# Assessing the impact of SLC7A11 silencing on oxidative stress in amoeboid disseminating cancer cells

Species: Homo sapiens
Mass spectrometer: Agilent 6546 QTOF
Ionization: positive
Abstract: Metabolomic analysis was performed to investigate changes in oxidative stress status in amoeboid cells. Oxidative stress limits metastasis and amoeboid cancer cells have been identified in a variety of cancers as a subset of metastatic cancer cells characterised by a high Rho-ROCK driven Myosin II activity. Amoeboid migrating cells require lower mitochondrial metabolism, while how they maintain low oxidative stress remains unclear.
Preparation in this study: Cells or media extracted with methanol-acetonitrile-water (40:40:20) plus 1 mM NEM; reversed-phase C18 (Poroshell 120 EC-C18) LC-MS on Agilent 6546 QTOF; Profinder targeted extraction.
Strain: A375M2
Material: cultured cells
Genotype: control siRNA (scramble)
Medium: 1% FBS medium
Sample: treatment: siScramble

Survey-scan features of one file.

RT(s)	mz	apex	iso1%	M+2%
219	453.317	3.3e4	29	-
220	144.102	8.5e4	10	-
221	204.123	4.3e5	13	1
221	145.049	6.0e4	11	-
221	150.055	4.6e4	10	-
223	283.212	1.2e5	22	-
223	169.097	3.2e4	-	-
225	209.128	3.7e4	11	-
225	202.180	3.3e4	15	-
226	524.191	6.2e4	26	10
226	242.916	3.6e4	-	-
229	152.070	2.8e5	10	1
229	134.060	1.9e5	9	-
229	124.075	7.7e4	9	-
230	170.081	3.4e4	9	-
237	258.109	7.9e4	-	-
237	922.007	3.1e4	-	-
242	118.920	5.4e4	-	-
249	236.900	3.8e4	-	-
255	220.935	5.4e4	-	-
255	218.939	3.1e4	-	-
256	154.965	9.1e4	4	-
256	110.975	6.4e4	-	-
256	270.975	5.9e4	16	-
256	330.928	4.6e4	-	-
256	389.965	3.3e4	35	-
256	330.012	2.8e4	36	15
257	104.052	8.9e4	7	4
257	198.037	8.9e4	10	-
257	118.086	4.0e4	-	-
257	204.123	3.7e4	14	-
257	123.055	3.4e4	-	-
258	152.070	4.3e5	11	1
258	134.060	2.1e5	9	-
258	133.031	1.3e5	6	4
258	124.075	9.8e4	8	-
258	215.016	9.5e4	7	3
258	150.058	8.6e4	7	-
258	170.081	7.6e4	10	-
258	198.953	6.9e4	-	-
258	102.055	5.1e4	-	-
258	406.944	4.4e4	10	-
258	346.991	3.9e4	14	-
258	236.998	3.3e4	8	-
258	169.097	3.2e4	13	-
261	300.166	2.2e5	17	3
261	273.051	1.2e5	10	6
261	251.069	9.0e4	12	3
261	295.033	8.1e4	13	7
261	289.016	6.6e4	13	7
262	152.037	3.0e4	14	-
262	195.112	2.7e4	14	-
263	464.979	3.3e4	14	9
265	130.050	6.6e4	7	-
265	343.960	3.2e4	9	-
266	155.089	3.6e4	-	-
267	201.086	5.0e4	11	-
268	155.081	4.7e5	9	1
268	126.055	2.2e5	8	1
268	223.069	6.7e4	12	-
268	113.071	6.5e4	8	-
270	171.112	8.8e4	13	-
271	129.102	3.1e4	-	-
295	344.058	5.4e4	-	-
300	116.941	3.1e4	-	-
306	185.092	4.9e4	11	-
314	428.828	3.3e4	7	-
319	390.881	6.6e4	-	-
328	412.862	3.3e4	-	-
348	165.054	6.1e4	-	-
348	147.044	3.1e4	-	-
349	182.081	4.3e4	15	-
353	136.075	2.1e5	10	1
353	123.044	1.3e5	-	-
353	119.049	6.5e4	11	-
357	330.928	3.4e4	9	-
367	204.122	3.5e4	14	-
367	198.940	3.4e4	-	-
370	236.900	4.4e4	-	-
371	196.907	1.3e5	-	-
382	214.918	1.8e5	2	-
386	176.971	7.5e4	-	-
389	158.960	8.6e4	-	-
402	155.081	8.0e4	10	-
408	123.055	9.9e4	9	-
408	664.115	7.7e4	26	-
408	396.260	5.1e4	28	-
408	136.061	5.1e4	7	-
408	271.212	3.1e4	-	-
410	255.097	2.4e5	15	-
411	272.123	2.0e5	16	3
411	130.050	1.1e5	8	-
411	152.070	9.9e4	12	-
411	134.060	4.8e4	-	-
411	171.112	3.5e4	10	-
411	170.081	2.9e4	-	-
413	294.105	4.7e5	14	2
414	226.118	9.6e4	14	-
414	181.097	5.7e4	-	-
415	209.092	3.1e5	13	-
415	156.065	4.9e4	-	-
416	300.166	1.0e5	15	-
416	185.092	6.3e4	9	-
417	283.212	5.4e4	16	-
421	281.124	7.0e5	14	2
421	235.118	3.5e5	14	1
421	344.058	1.3e5	16	4
421	211.107	1.1e5	15	-
421	110.071	4.0e4	7	-
421	169.097	3.5e4	-	-
422	257.112	6.2e4	-	-
422	109.063	4.5e4	-	-
423	136.075	4.2e5	9	-
423	123.044	2.6e5	9	-
423	119.049	1.3e5	10	-
423	165.054	1.1e5	12	-
423	182.081	7.8e4	11	-
423	147.044	5.7e4	10	-
423	121.064	3.2e4	-	-
427	132.102	1.4e5	8	-
428	294.105	3.8e5	13	-
428	346.012	5.9e4	10	-
430	524.190	5.4e4	25	11
432	281.124	2.1e5	16	-
432	235.118	1.3e5	-	-
434	279.094	6.2e4	-	-
434	295.139	4.4e4	14	-
435	218.138	6.4e4	15	-
436	204.039	4.8e4	-	-
437	199.107	2.3e5	-	-
437	165.031	5.8e4	7	-
437	171.112	3.4e4	10	-
438	267.094	1.1e5	13	3
438	181.097	1.0e5	15	-
438	245.113	8.0e4	15	-
439	100.075	5.2e4	8	-
442	195.112	1.7e6	12	1
442	128.070	3.1e4	-	-
443	263.100	1.6e6	13	2
443	241.118	4.8e5	14	2
443	255.097	1.0e5	13	-
443	273.107	7.0e4	-	-
443	295.089	6.0e4	-	-
443	503.210	5.8e4	27	-
444	130.050	3.2e4	9	-
448	204.039	1.7e5	7	-
448	218.138	7.1e4	13	-
448	165.031	6.1e4	6	-
448	109.005	3.4e4	-	-
448	182.057	3.1e4	-	-
451	230.048	4.9e5	12	5
451	247.074	3.6e5	13	5
451	201.069	2.7e5	12	5
451	158.026	1.6e5	9	6
451	126.055	1.5e5	8	-
451	212.037	8.5e4	14	5
451	184.042	8.4e4	10	5
451	202.053	7.5e4	9	-
451	269.056	6.6e4	13	6
451	113.005	5.7e4	6	7
451	503.210	4.6e4	26	-
452	273.107	7.6e4	17	4
453	209.091	1.6e5	12	2
453	227.102	1.4e5	14	2
453	295.089	9.7e4	17	2
454	258.059	3.1e4	22	-
458	235.074	2.7e5	11	6
458	396.260	1.8e5	26	4
458	218.047	6.7e4	9	6
458	110.026	3.3e4	-	-
458	197.128	3.2e4	14	-
459	257.056	2.7e5	-	-
459	190.016	3.2e4	10	-
465	118.920	8.4e4	-	-
465	408.260	5.6e4	20	-
466	102.925	3.2e4	-	-
471	396.259	1.3e5	26	4
476	120.081	5.2e6	9	-
476	103.054	1.4e6	10	1
476	195.112	1.1e6	12	1
476	241.118	3.4e5	14	2
476	107.049	3.0e5	10	-
476	263.100	2.7e5	13	2
476	105.044	2.1e5	7	-
476	166.086	1.9e5	11	1
476	131.049	1.0e5	10	-
476	119.073	5.7e4	-	-
476	105.069	5.6e4	10	-
476	102.046	4.6e4	-	-
476	379.996	4.4e4	12	-
476	118.065	4.1e4	-	-
476	149.059	3.5e4	16	-
476	121.064	3.4e4	11	-
476	188.068	2.8e4	11	-
481	217.104	3.8e4	15	-
482	121.091	2.8e4	-	-
483	220.117	4.2e5	12	2
483	202.107	1.0e5	10	-
483	184.096	6.6e4	14	-
483	258.064	6.5e4	9	-
